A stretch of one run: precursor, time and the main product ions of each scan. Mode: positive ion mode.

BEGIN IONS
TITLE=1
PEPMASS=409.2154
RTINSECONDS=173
111.009 13
113.030 10
129.022 9
131.037 14
132.039 9
147.036 22
149.049 17
163.129 8
168.059 9
175.067 14
185.112 9
193.075 28
209.114 10
229.041 8
237.081 8
247.085 100
256.154 8
265.095 55
277.149 8
330.179 11
363.202 20
386.123 10
END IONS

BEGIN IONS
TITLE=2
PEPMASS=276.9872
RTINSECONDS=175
90.918 4
102.047 6
115.054 8
128.061 32
140.057 4
150.953 6
155.055 9
176.966 6
182.944 6
200.967 13
202.980 4
213.977 4
217.823 6
227.125 7
229.972 10
230.979 40
241.138 5
244.115 4
252.941 4
258.974 77
259.977 5
276.985 100
END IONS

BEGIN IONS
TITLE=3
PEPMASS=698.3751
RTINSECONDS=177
97.103 70
110.073 70
122.878 70
129.101 76
139.056 73
148.072 70
181.044 67
203.090 76
228.103 76
301.105 64
314.129 64
334.102 67
355.186 100
358.166 64
451.270 79
486.141 64
538.648 70
544.682 73
572.578 70
653.710 70
684.737 70
694.772 82
END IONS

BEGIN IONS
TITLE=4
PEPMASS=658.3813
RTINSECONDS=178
165.013 57
191.059 50
207.099 100
251.095 57
279.062 52
317.103 67
318.680 50
323.114 55
333.068 64
354.228 57
375.770 52
383.221 69
413.218 55
441.224 50
462.198 62
511.701 71
559.396 52
590.698 57
650.983 52
655.841 55
656.342 83
656.424 62
END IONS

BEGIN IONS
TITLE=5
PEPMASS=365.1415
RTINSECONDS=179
111.077 26
122.062 40
123.118 28
134.098 27
140.074 29
148.047 26
195.107 26
221.128 27
231.845 26
236.140 100
241.108 29
265.106 31
281.095 27
291.160 27
303.110 33
307.208 27
321.127 27
341.947 29
349.202 41
363.136 28
363.173 39
363.214 34
END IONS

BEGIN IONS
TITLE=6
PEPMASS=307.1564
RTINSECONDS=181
97.028 11
113.028 7
127.036 8
131.088 7
145.051 8
147.077 8
147.115 7
155.067 7
193.043 8
201.016 7
214.052 9
227.060 9
228.064 8
234.112 7
235.059 8
238.065 7
247.086 7
273.188 7
275.075 9
277.036 8
295.068 8
307.152 100
END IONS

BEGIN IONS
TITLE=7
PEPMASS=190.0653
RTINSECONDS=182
97.102 33
101.093 4
107.085 19
125.097 100
126.100 16
130.068 5
131.045 7
135.079 10
135.113 4
136.081 5
143.105 9
153.090 7
159.021 4
161.064 5
166.036 4
166.993 4
167.973 4
169.971 4
171.103 43
172.105 5
177.058 4
190.062 28
END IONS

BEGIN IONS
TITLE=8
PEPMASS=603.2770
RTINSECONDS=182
153.023 3
171.030 6
182.061 3
191.035 4
209.047 23
210.051 4
227.018 2
227.059 31
228.061 5
230.959 2
245.069 40
246.070 6
263.082 23
264.080 5
365.129 4
415.164 100
416.169 22
417.169 4
419.157 3
433.170 7
434.179 3
456.191 3
END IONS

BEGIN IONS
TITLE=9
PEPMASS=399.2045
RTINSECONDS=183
107.047 3
115.053 2
123.044 7
131.083 2
152.979 2
193.071 2
200.095 2
210.054 2
211.094 100
211.138 3
212.096 16
214.111 3
251.104 2
301.140 2
314.210 3
337.155 5
365.162 2
383.160 12
384.210 2
393.212 3
397.223 3
397.269 2
END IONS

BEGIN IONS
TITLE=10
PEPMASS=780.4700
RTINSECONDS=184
114.121 18
133.084 36
151.072 19
174.141 19
175.113 19
185.051 19
201.086 19
209.147 22
212.049 18
243.122 18
262.094 19
297.182 20
298.081 19
308.150 19
311.074 20
396.221 20
407.166 19
407.217 21
427.143 21
528.810 20
763.436 100
764.436 30
END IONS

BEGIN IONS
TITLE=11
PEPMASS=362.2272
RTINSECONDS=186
102.067 18
105.034 28
111.043 11
133.086 78
151.095 18
155.102 22
163.074 40
164.074 20
164.105 13
177.110 93
178.116 18
199.126 48
221.139 69
243.149 36
265.167 31
287.186 17
309.191 17
311.221 15
343.157 19
345.119 12
351.065 17
362.223 100
END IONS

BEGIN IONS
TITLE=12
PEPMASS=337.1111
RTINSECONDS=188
97.992 22
98.977 23
99.044 22
111.079 27
125.005 22
133.090 24
151.102 22
159.011 24
177.087 23
181.045 26
187.071 22
200.073 22
209.087 23
239.032 26
265.086 23
273.103 24
282.854 24
283.159 35
319.149 26
326.059 27
331.248 45
335.184 100
END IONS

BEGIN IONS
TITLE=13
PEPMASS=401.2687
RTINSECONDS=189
133.087 15
155.093 9
177.111 20
188.101 12
211.130 9
219.128 10
329.944 10
359.196 9
362.205 9
383.255 11
384.183 11
384.237 41
384.732 24
391.236 10
392.750 87
393.247 64
393.754 23
395.227 100
395.728 34
395.781 10
399.155 13
399.188 11
END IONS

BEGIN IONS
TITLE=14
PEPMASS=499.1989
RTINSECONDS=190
131.077 9
133.035 9
137.024 9
181.048 8
182.053 9
186.122 16
198.064 8
205.144 11
207.110 8
272.157 9
285.134 6
299.152 9
316.169 8
335.004 8
335.186 8
337.102 17
382.937 11
484.197 8
493.344 8
496.189 9
497.166 12
499.192 100
END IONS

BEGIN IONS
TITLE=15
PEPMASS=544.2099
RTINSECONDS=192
110.038 5
125.060 6
153.054 8
171.067 6
177.112 11
181.050 100
182.055 10
183.055 11
185.082 17
199.061 9
233.078 5
239.149 10
279.019 5
283.178 5
301.095 6
325.091 16
327.213 5
337.104 34
338.113 5
343.102 29
403.137 5
527.169 5
END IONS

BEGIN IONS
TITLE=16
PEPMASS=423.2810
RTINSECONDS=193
105.033 22
132.993 11
133.085 41
149.060 100
177.112 14
199.120 20
210.117 15
211.096 60
213.111 18
221.136 18
233.077 15
373.218 11
384.242 11
406.249 32
406.756 19
414.763 56
415.219 15
415.267 27
415.756 13
417.240 55
417.743 35
421.152 24
END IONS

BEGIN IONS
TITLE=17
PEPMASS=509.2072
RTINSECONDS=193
133.103 7
149.061 6
153.054 20
155.064 6
161.058 6
165.087 6
181.049 100
182.052 7
183.154 6
191.103 6
199.061 7
221.125 6
230.162 7
233.079 12
235.083 6
243.178 6
314.019 6
325.090 13
332.056 7
343.102 35
344.107 7
471.157 6
END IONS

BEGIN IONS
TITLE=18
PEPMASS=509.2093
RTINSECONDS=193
96.056 9
120.078 8
125.065 8
140.047 13
149.056 10
155.072 9
164.115 9
171.065 13
181.050 100
182.052 13
183.060 9
199.062 17
201.129 8
233.073 12
279.171 9
280.179 9
299.170 8
325.091 17
343.101 37
394.197 8
434.298 9
478.220 10
END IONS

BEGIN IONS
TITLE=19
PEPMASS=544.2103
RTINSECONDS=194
133.085 23
153.054 27
177.113 11
181.049 40
185.081 17
199.059 20
215.054 10
225.114 10
227.087 12
233.075 13
274.145 10
283.178 13
287.150 14
325.085 13
326.112 12
335.116 10
337.106 100
338.104 13
343.102 26
344.103 13
347.202 10
371.234 11
END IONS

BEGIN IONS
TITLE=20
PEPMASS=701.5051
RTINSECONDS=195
119.086 81
129.099 69
138.097 75
178.049 72
185.132 78
205.124 94
210.045 66
210.149 72
216.971 66
273.060 69
279.085 69
299.060 75
374.888 66
378.183 72
387.167 81
476.034 75
513.700 72
569.334 94
581.342 69
675.018 100
683.464 72
692.668 81
END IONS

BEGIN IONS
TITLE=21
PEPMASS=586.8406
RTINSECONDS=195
133.086 16
177.112 11
203.112 11
217.104 15
261.132 11
269.230 10
305.161 13
349.182 15
437.228 35
575.846 27
576.343 23
576.845 23
577.351 12
578.323 56
578.819 61
579.332 11
579.807 13
580.333 16
584.039 12
584.358 28
584.862 44
586.834 100
END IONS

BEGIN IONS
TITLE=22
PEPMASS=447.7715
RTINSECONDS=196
133.087 21
166.091 11
209.052 10
243.152 15
276.150 19
298.171 10
307.176 10
318.212 11
352.158 11
417.235 15
426.240 10
428.263 14
436.202 10
436.774 61
437.275 38
437.779 21
439.254 74
439.757 38
440.254 24
445.287 20
445.788 14
447.766 100
END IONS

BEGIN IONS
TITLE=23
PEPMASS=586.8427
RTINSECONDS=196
150.062 18
217.107 41
337.104 27
371.218 27
437.232 26
470.933 18
499.946 18
502.674 18
525.286 33
532.318 18
564.789 18
567.308 37
568.343 25
575.845 34
576.350 47
578.321 100
578.824 66
579.328 65
579.813 22
584.355 60
584.855 30
585.288 25
END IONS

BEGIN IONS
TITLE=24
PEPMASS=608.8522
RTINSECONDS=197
95.082 6
267.160 7
305.158 12
349.184 15
365.138 7
393.208 7
437.233 8
439.230 6
481.277 8
525.742 7
569.917 7
589.336 18
597.857 39
598.363 15
598.858 13
600.333 17
600.837 11
601.337 13
601.838 10
606.371 31
606.874 25
608.846 100
END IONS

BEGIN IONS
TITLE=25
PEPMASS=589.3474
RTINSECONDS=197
99.046 6
100.054 5
133.088 17
178.022 9
268.291 7
269.136 6
270.003 6
287.158 8
337.105 6
365.144 8
365.200 6
388.168 6
407.194 6
492.796 6
567.840 6
578.316 6
578.825 16
579.325 6
586.299 11
586.833 19
587.336 15
589.340 100
END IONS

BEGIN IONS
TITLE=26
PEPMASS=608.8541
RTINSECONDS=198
123.043 7
133.084 13
177.110 7
217.100 11
267.156 9
305.158 9
365.130 16
393.206 17
437.236 8
588.873 8
589.338 8
589.841 7
597.857 30
598.348 10
598.857 17
600.334 24
600.836 20
601.341 13
601.828 8
606.367 50
606.872 25
608.848 100
END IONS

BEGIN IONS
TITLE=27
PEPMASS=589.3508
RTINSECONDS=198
95.055 9
133.084 20
164.080 9
171.095 8
185.083 8
199.101 12
251.162 8
283.173 12
287.146 10
291.085 9
327.191 11
349.181 10
365.135 17
383.206 9
386.216 8
426.252 9
492.284 13
578.340 12
578.821 12
586.834 12
587.836 14
589.346 100
END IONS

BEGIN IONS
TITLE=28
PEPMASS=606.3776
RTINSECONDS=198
130.059 20
133.087 43
199.095 23
217.104 46
267.150 23
287.181 19
347.165 19
365.133 30
437.235 46
438.242 19
460.225 23
467.242 25
481.280 23
597.860 75
598.358 42
598.868 29
599.356 19
599.885 19
600.333 48
600.835 34
601.343 25
606.370 100
END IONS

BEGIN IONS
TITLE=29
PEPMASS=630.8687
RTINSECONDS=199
133.086 13
144.071 6
196.127 7
217.103 9
243.120 6
305.159 8
349.182 7
360.165 7
393.206 11
401.684 7
437.236 10
481.261 8
567.301 10
611.357 9
611.878 10
619.868 39
620.367 25
622.347 19
622.849 23
628.382 62
628.884 46
630.860 100
END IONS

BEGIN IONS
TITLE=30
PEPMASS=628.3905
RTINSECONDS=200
101.059 12
133.087 40
155.073 20
167.104 14
261.134 15
319.231 12
325.187 12
371.165 15
393.212 16
437.238 17
482.265 12
593.320 15
619.871 65
620.367 57
620.883 15
621.390 14
622.345 100
622.852 38
623.352 18
625.328 15
626.282 14
626.772 15
END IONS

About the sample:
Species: Homo sapiens
Mass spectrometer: maXis
Preparation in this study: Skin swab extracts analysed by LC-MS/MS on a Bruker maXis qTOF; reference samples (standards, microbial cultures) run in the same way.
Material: skin swab
Title: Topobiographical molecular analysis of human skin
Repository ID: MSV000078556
